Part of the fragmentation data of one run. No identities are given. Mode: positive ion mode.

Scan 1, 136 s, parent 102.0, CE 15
99.5 [100] 102.0 [93]

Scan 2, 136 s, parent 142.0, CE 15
73.6 [54] 102.0 [52] 104.0 [100]

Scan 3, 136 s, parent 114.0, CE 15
70.0 [100] 83.8 [89] 114.1 [35]

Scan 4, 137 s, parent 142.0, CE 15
68.5 [100] 87.0 [44] 101.0 [59] 102.0 [81]

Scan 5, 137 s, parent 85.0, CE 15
51.2 [24] 52.0 [11] 58.2 [22] 58.5 [16] 63.7 [45] 65.7 [14] 66.4 [17] 67.2 [17] 71.9 [16] 73.6 [25]
74.3 [9] 74.9 [63] 75.0 [9] 79.0 [65] 79.1 [100] 79.9 [22] 81.8 [24] 81.9 [26] 82.6 [32] 83.1 [25]
84.6 [9]

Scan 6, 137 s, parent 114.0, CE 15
114.1 [100]

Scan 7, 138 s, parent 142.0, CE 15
63.0 [24] 81.1 [12] 87.2 [36] 97.6 [53] 102.0 [100] 104.0 [55] 108.6 [25] 121.0 [67]

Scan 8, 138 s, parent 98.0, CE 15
98.1 [100]

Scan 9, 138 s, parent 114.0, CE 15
99.5 [100]

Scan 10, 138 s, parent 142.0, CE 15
61.0 [85] 102.0 [100] 104.0 [25] 126.0 [63] 127.1 [42]

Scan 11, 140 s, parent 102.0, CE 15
51.2 [55] 81.5 [40] 96.7 [100]

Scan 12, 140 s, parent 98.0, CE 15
58.4 [100]

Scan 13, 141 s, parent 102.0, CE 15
52.0 [43] 53.2 [14] 56.3 [22] 66.9 [13] 70.8 [48] 72.1 [36] 74.9 [15] 75.7 [54] 76.4 [25] 81.8 [20]
84.0 [18] 86.0 [60] 86.3 [100] 90.2 [15] 91.3 [76] 97.2 [78] 98.7 [15] 101.8 [16]

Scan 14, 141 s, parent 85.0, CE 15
81.4 [100]

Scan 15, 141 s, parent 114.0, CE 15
72.9 [100]

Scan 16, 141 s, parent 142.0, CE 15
102.0 [100] 104.0 [44] 119.0 [35] 122.0 [23] 142.1 [17]

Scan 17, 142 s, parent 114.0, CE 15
66.1 [100]

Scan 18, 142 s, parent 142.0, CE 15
80.7 [48] 102.0 [100] 104.0 [66]

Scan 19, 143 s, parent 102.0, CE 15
50.9 [100] 53.8 [27] 57.4 [20] 58.9 [14] 64.6 [15] 73.2 [51] 76.7 [12] 80.0 [23] 83.0 [34] 84.8 [13]
85.4 [28] 86.5 [18] 86.7 [14] 90.2 [60] 91.4 [33] 92.3 [33] 93.1 [35] 94.1 [45] 95.7 [15] 96.1 [18]
96.6 [20] 97.2 [24] 97.7 [30] 98.9 [34]

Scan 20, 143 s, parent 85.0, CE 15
80.6 [100]

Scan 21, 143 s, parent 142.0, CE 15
61.0 [40] 104.1 [40] 121.0 [100]

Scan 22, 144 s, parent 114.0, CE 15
77.0 [84] 77.2 [100]

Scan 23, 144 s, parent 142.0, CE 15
63.0 [100] 102.0 [66] 121.0 [43] 131.4 [24]

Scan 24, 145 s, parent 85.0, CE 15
51.1 [21] 51.5 [47] 53.7 [54] 54.3 [26] 55.3 [58] 57.6 [35] 58.7 [38] 60.0 [47] 60.2 [40] 60.7 [68]
66.1 [39] 71.6 [18] 72.6 [18] 73.2 [100] 79.3 [51]

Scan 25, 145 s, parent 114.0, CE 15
62.1 [42] 62.1 [100]

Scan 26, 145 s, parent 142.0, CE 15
61.0 [45] 102.0 [100] 104.0 [8] 104.0 [31]

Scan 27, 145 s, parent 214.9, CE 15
88.9 [15] 100.6 [20] 100.9 [17] 111.0 [24] 111.0 [16] 118.9 [35] 118.9 [55] 121.0 [16] 130.0 [66] 134.5 [58]
135.1 [19] 140.9 [13] 145.1 [14] 147.9 [100] 151.0 [53] 153.0 [45] 163.2 [14] 186.1 [29]

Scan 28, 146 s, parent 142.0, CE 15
104.0 [100]

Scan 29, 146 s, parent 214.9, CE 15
107.0 [83] 125.0 [25] 134.0 [48] 134.1 [93] 134.9 [31] 136.9 [49] 136.9 [65] 141.0 [100] 147.1 [27] 157.1 [23]
187.1 [35]

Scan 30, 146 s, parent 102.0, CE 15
58.8 [36] 59.8 [49] 61.0 [16] 63.0 [45] 74.1 [89] 75.2 [100] 75.6 [46] 78.0 [23] 79.3 [38] 80.1 [22]
81.4 [63] 84.8 [64] 88.4 [25] 89.9 [40] 91.6 [62]

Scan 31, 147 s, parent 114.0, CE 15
82.1 [100] 90.0 [41]

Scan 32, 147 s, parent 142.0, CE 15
100.7 [15] 102.0 [44] 103.0 [33] 104.0 [100] 114.1 [11] 115.8 [19]

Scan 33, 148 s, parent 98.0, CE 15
89.9 [100]

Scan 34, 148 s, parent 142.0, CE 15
102.0 [14] 102.0 [100] 104.0 [7]

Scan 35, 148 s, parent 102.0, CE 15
55.2 [25] 57.3 [100] 62.6 [62] 68.3 [89] 72.4 [43] 77.0 [29] 77.0 [75] 77.1 [31] 78.2 [46] 86.4 [35]
89.4 [65] 89.5 [34] 92.5 [79] 96.3 [49] 99.6 [77] 102.1 [51]

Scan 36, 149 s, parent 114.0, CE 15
86.5 [100]

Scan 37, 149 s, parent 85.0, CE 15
59.5 [82] 59.7 [100] 65.0 [51]

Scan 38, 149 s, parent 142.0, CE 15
78.0 [16] 99.0 [31] 102.0 [100] 104.0 [65] 115.1 [50]

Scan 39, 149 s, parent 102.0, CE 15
87.9 [39] 88.0 [70] 94.5 [100]

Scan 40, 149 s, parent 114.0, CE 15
72.9 [100] 107.5 [77]

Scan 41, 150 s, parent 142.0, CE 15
86.9 [39] 99.0 [76] 100.9 [98] 102.0 [100] 102.4 [68] 104.0 [98] 142.1 [59]

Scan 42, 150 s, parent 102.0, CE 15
51.3 [34] 52.0 [15] 53.9 [13] 58.4 [100] 62.6 [30] 71.7 [42] 72.9 [20] 73.0 [19] 77.1 [15] 79.7 [16]
80.7 [59] 82.0 [43] 82.5 [20] 86.9 [18] 98.3 [86] 98.8 [15] 99.9 [29] 100.3 [78]

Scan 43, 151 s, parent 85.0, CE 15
84.3 [100]

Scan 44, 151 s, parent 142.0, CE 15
87.9 [35] 87.9 [56] 96.0 [25] 102.1 [79] 104.0 [100] 122.0 [90] 124.7 [28] 131.6 [57]

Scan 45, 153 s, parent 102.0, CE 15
62.9 [100] 96.5 [34]

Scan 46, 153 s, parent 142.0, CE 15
98.0 [8] 101.1 [8] 102.0 [11] 104.0 [100] 130.1 [41]

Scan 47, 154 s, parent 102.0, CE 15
58.9 [45] 59.4 [23] 61.7 [48] 63.5 [11] 65.0 [11] 67.2 [12] 68.9 [22] 68.9 [27] 69.2 [11] 70.0 [25]
71.1 [14] 72.4 [14] 74.3 [11] 76.4 [38] 77.0 [18] 81.3 [26] 85.9 [10] 86.9 [20] 87.3 [64] 87.5 [16]
91.1 [30] 91.8 [100] 96.6 [31]

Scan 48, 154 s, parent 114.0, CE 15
71.6 [100] 75.0 [71] 76.7 [49] 77.0 [51] 81.8 [22] 82.6 [58] 91.9 [55] 103.4 [63]

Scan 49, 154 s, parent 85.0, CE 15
83.3 [100] 85.0 [53]

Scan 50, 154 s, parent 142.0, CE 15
102.0 [100] 103.0 [50] 104.0 [18] 129.1 [36]

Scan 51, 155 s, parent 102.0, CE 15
50.0 [100]

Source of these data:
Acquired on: Waters SYNAPT G2-S
